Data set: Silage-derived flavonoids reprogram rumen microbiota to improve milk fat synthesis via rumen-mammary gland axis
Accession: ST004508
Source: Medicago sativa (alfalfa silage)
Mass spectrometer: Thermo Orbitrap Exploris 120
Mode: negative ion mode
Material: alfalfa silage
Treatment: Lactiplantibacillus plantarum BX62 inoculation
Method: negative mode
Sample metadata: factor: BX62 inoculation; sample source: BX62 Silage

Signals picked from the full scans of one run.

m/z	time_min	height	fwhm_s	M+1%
109.0290	0.85	2.2e6	6	-
151.0030	0.85	2.1e6	7	11
230.0482	0.85	2.0e6	4	10
195.0654	0.85	1.6e6	14	12
107.0133	0.86	1.5e6	26	-
79.0185	0.86	1.4e6	8	-
125.0238	0.86	1.3e6	32	-
198.0763	0.87	7.9e6	5	12
374.1702	0.87	1.9e6	13	26
379.0896	0.87	1.3e6	16	-
238.0689	0.87	1.2e6	7	-
225.0759	0.88	1.0e6	6	-
328.1499	0.89	1.0e6	6	-
261.0868	0.90	7.2e6	6	15
303.1184	0.90	1.1e6	7	-
259.1287	0.91	3.2e6	8	12
217.1071	0.91	1.5e6	37	-
727.1910	0.91	1.4e6	9	-
280.0814	0.93	3.9e6	6	16
262.0708	0.93	1.0e6	7	-
403.1702	0.94	1.4e6	12	18
397.1598	0.95	1.9e6	15	-
431.2281	0.95	1.1e6	11	25
357.0843	0.97	2.9e6	13	-
203.0939	0.98	1.8e6	8	-
169.0134	0.99	3.6e6	21	9
409.1767	0.99	1.3e6	11	-
263.0370	0.99	1.1e6	13	-
445.1264	0.99	2.8e6	12	26
239.0583	0.99	1.9e6	12	-
323.0302	0.99	1.5e6	13	-
649.2067	0.99	9.5e5	10	38
668.1782	1.00	1.1e6	10	56
521.1242	1.00	3.2e6	12	25
204.0791	1.00	1.9e6	13	-
665.1789	1.00	1.1e6	10	42
74.0244	1.00	1.0e6	35	-
261.0400	1.01	3.3e6	13	13
453.2101	1.01	2.1e6	12	26
655.2238	1.01	2.0e6	10	38
181.0134	1.01	1.4e6	20	-
116.9280	1.02	6.0e6	33	-
116.0500	1.02	9.7e5	13	-
291.0974	1.04	2.3e6	10	-
255.0533	1.05	2.5e6	6	10
315.0949	1.05	2.8e6	18	-
220.0640	1.06	4.6e6	7	-
285.0844	1.06	1.9e6	20	-
317.1340	1.06	1.1e6	10	-
198.0319	1.07	2.6e6	15	-
293.1130	1.08	3.3e6	9	16
307.1021	1.13	2.8e6	10	13
291.0610	1.13	1.8e6	24	-
388.1708	1.15	1.0e6	11	22
145.0499	1.16	1.2e6	25	-
252.0867	1.19	4.5e6	12	-
237.9958	1.19	1.3e6	17	-
265.0318	1.20	1.6e6	14	-
89.0205	1.24	1.1e6	11	-
211.0602	1.26	2.2e6	20	11
131.0707	1.31	2.3e6	26	-
161.0812	1.31	1.5e6	26	-
201.0372	1.38	2.1e6	66	-
183.0291	1.41	1.5e6	32	-
174.0012	1.41	1.4e6	65	-
141.0162	1.50	4.2e6	26	-
129.0552	1.58	5.1e6	29	7
141.0162	1.61	4.4e6	3	-
369.0811	1.63	2.4e6	34	19
141.0162	1.65	4.3e6	3	-
151.0394	1.66	1.5e6	21	-
417.1023	1.76	4.5e6	28	19
141.0162	1.76	4.3e6	4	-
171.0267	1.78	1.6e6	73	-
110.0324	1.78	9.6e5	9	-
141.0162	1.81	4.7e6	4	-
141.0162	1.86	4.5e6	3	-
141.0163	2.02	4.9e6	6	-
146.9653	2.02	1.3e6	63	-
141.0162	2.06	4.9e6	3	-
87.0449	2.07	4.8e6	12	4
89.0263	2.12	1.6e6	2	-
141.0162	2.18	4.7e6	6	-
150.0554	2.20	1.1e6	26	-
232.9744	2.20	1.0e6	71	-
179.0134	2.21	9.6e5	21	-
302.1032	2.25	1.6e6	14	-
123.0446	2.27	2.0e6	8	7
302.1499	2.31	1.2e6	8	-
138.0554	2.32	2.8e6	8	-
245.0921	2.32	1.1e6	8	-
298.1396	2.34	1.4e6	6	-
695.2546	2.34	2.8e6	3	37
355.0656	2.34	1.8e6	13	-
362.1442	2.34	1.5e6	7	16
175.0968	2.34	1.2e6	14	-
227.0528	2.37	1.7e6	5	-
258.0372	2.37	1.7e6	8	-
241.0862	2.37	1.2e6	5	16
178.0865	2.37	1.0e6	7	-
406.1638	2.38	4.0e6	6	17
137.0602	2.38	3.7e6	6	8
387.0919	2.38	1.9e6	5	-
369.0811	2.39	8.0e6	8	19
391.1494	2.39	3.4e6	4	23
385.1127	2.39	9.7e5	6	-
351.1181	2.39	4.0e6	9	16
324.0711	2.39	1.0e6	3	-
439.1591	2.41	5.2e6	5	23
475.1356	2.41	1.7e6	5	19
502.1548	2.41	1.4e6	5	23
266.0658	2.41	1.4e6	5	17
243.1703	2.41	1.2e6	6	-
496.1346	2.41	1.1e6	7	37
252.0867	2.42	5.0e6	7	-
393.1286	2.43	1.7e6	11	26
453.1499	2.43	1.2e6	5	20
271.0965	2.43	3.0e6	4	16
695.2543	2.43	2.3e6	3	-
359.0999	2.43	2.3e6	5	13
211.0277	2.43	1.7e6	11	-
319.1174	2.44	6.2e6	4	17
349.1272	2.45	1.1e6	4	-
277.0818	2.45	2.6e6	20	15
351.1285	2.45	1.8e6	5	-
538.1181	2.45	1.5e6	3	27
93.0341	2.46	5.7e6	6	-
305.0766	2.46	1.0e6	10	-
223.1351	2.47	3.2e6	5	13
301.1392	2.47	2.1e6	6	13
121.0288	2.47	2.1e6	13	-
384.1470	2.47	1.4e6	5	20
178.0501	2.47	9.4e5	5	-
491.1388	2.48	6.8e6	3	25
151.0393	2.48	4.8e6	6	11
197.0810	2.48	3.8e6	7	11
293.1228	2.48	2.1e6	4	13
177.0185	2.48	2.0e6	4	-
711.2496	2.48	1.8e6	4	34
303.1800	2.48	1.8e6	14	18
283.0448	2.48	1.2e6	8	-
189.0759	2.48	1.0e6	5	-
215.0107	2.49	3.5e6	4	11
319.1287	2.49	2.8e6	7	-
359.0756	2.49	2.7e6	3	22
107.0497	2.49	2.0e6	6	-
301.1280	2.49	1.3e6	17	-
305.1593	2.49	1.2e6	12	-
311.1124	2.50	1.8e6	4	17
361.0679	2.51	2.1e6	4	16
529.0578	2.51	1.5e6	5	32
388.0865	2.51	1.5e6	4	21
333.1904	2.51	1.4e6	9	-
399.0918	2.51	1.1e6	14	-
324.1550	2.51	1.1e6	6	-
421.1597	2.51	1.0e6	4	20
407.1328	2.52	6.5e6	5	22
229.0971	2.52	2.0e6	7	-
535.0949	2.52	1.3e6	6	24
457.0728	2.52	1.2e6	4	-
178.0865	2.52	9.7e5	4	-
116.9280	2.52	7.8e6	106	-
121.0288	2.52	3.3e6	8	-
429.2323	2.52	1.8e6	3	22
158.0815	2.52	1.5e6	14	-
295.0027	2.52	1.2e6	11	-
103.0032	2.53	5.7e6	11	-
431.1177	2.53	3.3e6	6	18
363.1066	2.54	4.3e6	4	19
313.1280	2.54	4.2e6	4	15
217.0262	2.54	3.0e6	4	-
307.1020	2.54	2.6e6	10	15
271.0811	2.54	2.2e6	5	15
385.0891	2.54	1.6e6	4	-
203.0316	2.54	1.1e6	5	-
219.0231	2.54	9.8e5	4	-
137.0601	2.54	3.7e6	4	10
360.1282	2.54	2.1e6	3	18
171.0920	2.54	1.8e6	13	-
423.1758	2.54	1.7e6	4	30
607.1281	2.55	3.2e6	5	28
561.1441	2.55	2.4e6	3	-
547.1915	2.55	2.2e6	4	30
176.0394	2.55	2.0e6	4	18
300.1074	2.55	1.9e6	4	-
519.1493	2.55	1.4e6	5	31
201.0759	2.55	1.1e6	14	-
349.1134	2.55	1.1e6	7	-
533.1859	2.55	1.0e6	8	36
501.1976	2.55	9.8e5	7	-
279.0977	2.56	2.2e6	6	14
401.1101	2.56	2.0e6	8	21
719.3107	2.56	1.9e6	4	29
538.1182	2.56	1.5e6	3	-
513.1130	2.56	1.4e6	5	-
295.0448	2.56	1.4e6	7	-
613.1659	2.56	1.1e6	4	-
367.1015	2.56	9.9e5	4	-
236.0916	2.56	9.9e5	4	-
277.1199	2.56	9.4e5	4	-
791.2946	2.56	3.6e6	4	40
341.0861	2.56	3.5e6	9	16
797.3320	2.56	3.4e6	4	49
625.2125	2.56	2.1e6	4	34
315.0742	2.56	1.5e6	6	-
379.0686	2.56	1.2e6	4	-
573.2298	2.57	6.4e6	4	26
333.1078	2.57	6.4e6	4	18
600.2495	2.57	2.3e6	3	27
278.0657	2.57	1.9e6	6	17
627.2844	2.57	1.8e6	4	44
271.1076	2.57	1.6e6	4	-
349.1016	2.57	1.5e6	4	-
131.0638	2.57	1.1e6	11	-
365.1333	2.58	6.6e6	4	20
537.2532	2.58	4.2e6	4	24
669.3309	2.58	3.1e6	3	35
451.1805	2.58	2.9e6	4	21
774.3157	2.58	2.3e6	4	45
439.1586	2.58	1.7e6	4	21
602.1971	2.58	1.5e6	4	-
779.3788	2.58	1.3e6	4	42
607.2595	2.58	1.0e6	4	39
531.2063	2.58	3.8e6	4	24
473.2585	2.58	2.9e6	3	22
788.3316	2.58	1.9e6	3	41
136.0397	2.58	1.6e6	4	-
515.1177	2.58	1.3e6	4	28
514.1806	2.58	9.7e5	4	-
473.1293	2.59	1.9e6	4	-
510.1496	2.59	1.7e6	4	28
361.1025	2.59	1.3e6	9	-
616.2129	2.59	9.6e5	2	-
228.0866	2.60	2.2e6	8	-
492.1972	2.60	3.6e6	3	22
246.0972	2.60	1.4e6	11	-
285.1314	2.60	1.3e6	6	-
483.2440	2.60	1.3e6	4	-
247.1539	2.60	1.2e6	5	-
211.0601	2.60	1.0e6	10	-
287.1487	2.61	5.3e6	14	18
297.1330	2.61	4.9e6	3	15
277.1545	2.61	4.5e6	4	20
695.2542	2.61	4.3e6	8	41
251.0551	2.61	3.8e6	6	14
478.1813	2.61	2.7e6	6	29
267.0862	2.61	1.6e6	5	-
197.1286	2.61	1.5e6	8	-
313.1392	2.61	1.3e6	7	-
195.0653	2.62	4.9e6	4	11
335.1235	2.62	9.7e5	5	-
159.0655	2.62	6.3e6	4	8
472.2279	2.62	1.3e6	3	-
577.1174	2.62	1.2e6	3	-
313.0917	2.62	9.8e5	9	-
163.0393	2.63	3.6e6	7	11
359.0522	2.63	3.6e6	3	19
455.1539	2.63	3.6e6	3	21
349.1418	2.63	3.5e6	7	20
323.0758	2.63	3.3e6	3	20
413.1073	2.63	2.4e6	6	20
386.0710	2.63	2.3e6	4	22
574.1543	2.63	2.2e6	3	32
517.2846	2.63	2.1e6	3	33
349.1276	2.63	1.5e6	3	-
560.1392	2.63	1.4e6	3	-
566.1467	2.64	3.1e6	4	41
152.0108	2.64	1.6e6	4	-
323.0507	2.64	9.8e5	5	-
91.0548	2.64	1.1e6	7	-
85.0655	2.65	2.4e6	8	-
209.0809	2.65	1.7e6	7	-
547.1647	2.65	1.4e6	11	28
428.0971	2.65	1.2e6	4	-
335.2061	2.65	9.5e5	8	-
325.0915	2.66	6.8e6	4	15
317.1339	2.66	3.5e6	5	12
225.0758	2.66	3.2e6	3	11
179.0552	2.66	2.5e6	6	-
165.0742	2.66	2.4e6	14	-
203.0916	2.66	2.0e6	4	-
308.0761	2.66	1.6e6	5	-
508.2164	2.66	1.1e6	4	-
244.0274	2.66	2.7e6	10	-
182.0212	2.66	2.3e6	4	-
303.1548	2.66	2.2e6	5	-
260.1127	2.66	2.2e6	6	-
211.0965	2.66	1.8e6	5	-
303.1435	2.66	1.6e6	5	-
507.2060	2.66	1.5e6	4	-
626.2084	2.66	1.4e6	3	-
411.1059	2.66	1.4e6	3	-
573.1804	2.66	1.1e6	3	-
406.1636	2.67	3.0e6	5	-
687.2862	2.67	2.2e6	2	37
375.1297	2.67	1.8e6	3	-
365.0530	2.67	6.4e6	3	15
389.0627	2.67	6.2e6	3	15
435.1278	2.67	5.6e6	3	21
416.0816	2.67	4.0e6	3	17
313.1280	2.67	3.0e6	3	11
485.1640	2.67	2.9e6	3	20
193.0497	2.67	2.6e6	9	-
717.2950	2.67	2.4e6	2	42
145.0863	2.67	2.1e6	4	-
773.2848	2.67	1.9e6	4	45
565.1541	2.67	1.6e6	3	-
590.1493	2.67	1.5e6	3	27
561.3109	2.67	1.5e6	3	-
612.1920	2.67	1.3e6	3	-
435.1496	2.67	1.2e6	3	-
437.1420	2.67	1.1e6	4	-
205.0344	2.67	1.1e6	9	-
582.2381	2.68	8.1e6	3	27
609.2739	2.68	6.4e6	3	30
750.3525	2.68	6.3e6	4	38
604.1648	2.68	3.4e6	3	33
722.3576	2.68	2.7e6	3	41
503.1383	2.68	2.2e6	5	24
637.1776	2.68	2.1e6	4	36
847.3203	2.68	1.9e6	3	39
617.2095	2.68	1.6e6	4	32
775.3725	2.68	1.3e6	3	47
657.2737	2.68	1.3e6	2	-
584.1958	2.68	1.2e6	3	38
871.3782	2.68	1.2e6	3	-
801.3155	2.68	1.1e6	3	-
89.0259	2.69	1.9e6	2	-
331.1496	2.69	6.7e6	5	16
807.3160	2.69	3.7e6	3	42
397.1861	2.69	2.4e6	4	-
506.2008	2.69	2.3e6	4	-
465.1595	2.69	2.1e6	9	24
515.1909	2.69	1.7e6	5	29
391.1371	2.69	1.6e6	4	-
605.3363	2.69	1.1e6	2	-
447.2222	2.69	1.1e6	2	-
711.3055	2.70	4.7e6	3	41
578.1495	2.70	2.0e6	5	-
692.3472	2.70	1.6e6	4	30
602.2072	2.70	1.6e6	5	43
687.2590	2.70	1.5e6	3	34
518.1769	2.70	1.3e6	3	40
379.0684	2.70	1.2e6	4	-
259.1287	2.71	3.3e6	4	-
902.3629	2.71	1.9e6	2	48
468.1686	2.71	1.2e6	10	-
651.2848	2.71	1.1e6	3	-
453.1868	2.71	1.0e6	6	-
538.1447	2.71	4.8e6	3	31
311.0759	2.71	4.2e6	13	-
375.1429	2.71	3.9e6	3	24
219.0651	2.71	2.1e6	3	-
523.1295	2.71	1.8e6	3	44
517.2631	2.71	1.8e6	3	26
673.2588	2.71	1.8e6	3	43
189.0548	2.71	1.5e6	3	-
622.2480	2.72	5.3e6	3	45
562.1539	2.72	1.5e6	5	33
207.0791	2.72	1.4e6	5	-
383.0987	2.72	1.3e6	11	-
588.3003	2.72	1.3e6	3	-
369.0810	2.73	6.2e6	10	17
448.1807	2.73	5.1e6	3	25
245.0114	2.73	4.6e6	10	-
616.2950	2.73	4.5e6	3	35
475.2166	2.73	4.2e6	3	28
387.0916	2.73	2.7e6	4	22
349.9956	2.73	2.4e6	6	26
273.1443	2.73	1.9e6	4	-
262.1284	2.73	1.7e6	5	-
272.0528	2.73	9.5e5	4	-
421.0792	2.73	5.1e6	3	19
522.1229	2.73	3.6e6	3	-
671.2578	2.73	2.8e6	4	32
558.2899	2.73	2.1e6	3	39
269.0291	2.73	1.4e6	7	-
232.1071	2.73	9.4e5	8	-
279.1356	2.74	5.6e6	3	14
467.1655	2.74	5.0e6	8	-
199.0966	2.74	3.0e6	7	12
526.1808	2.74	2.8e6	5	24
333.1904	2.74	2.1e6	3	-
269.1018	2.74	2.0e6	9	-
612.2178	2.74	1.7e6	3	33
363.1065	2.74	1.5e6	4	-
222.0761	2.74	4.3e6	4	15
289.1643	2.74	3.3e6	20	-
361.1389	2.74	2.9e6	3	23
277.1545	2.74	1.7e6	3	-
614.2060	2.74	1.5e6	3	-
323.1235	2.74	1.3e6	3	-
424.1348	2.74	1.2e6	3	-
461.2125	2.75	5.4e6	5	22
213.0759	2.75	3.5e6	5	12
168.1022	2.75	1.8e6	8	-
249.0757	2.75	1.7e6	3	-
584.1599	2.75	1.5e6	3	32
252.0847	2.75	1.2e6	10	-
375.1183	2.75	1.1e6	6	-
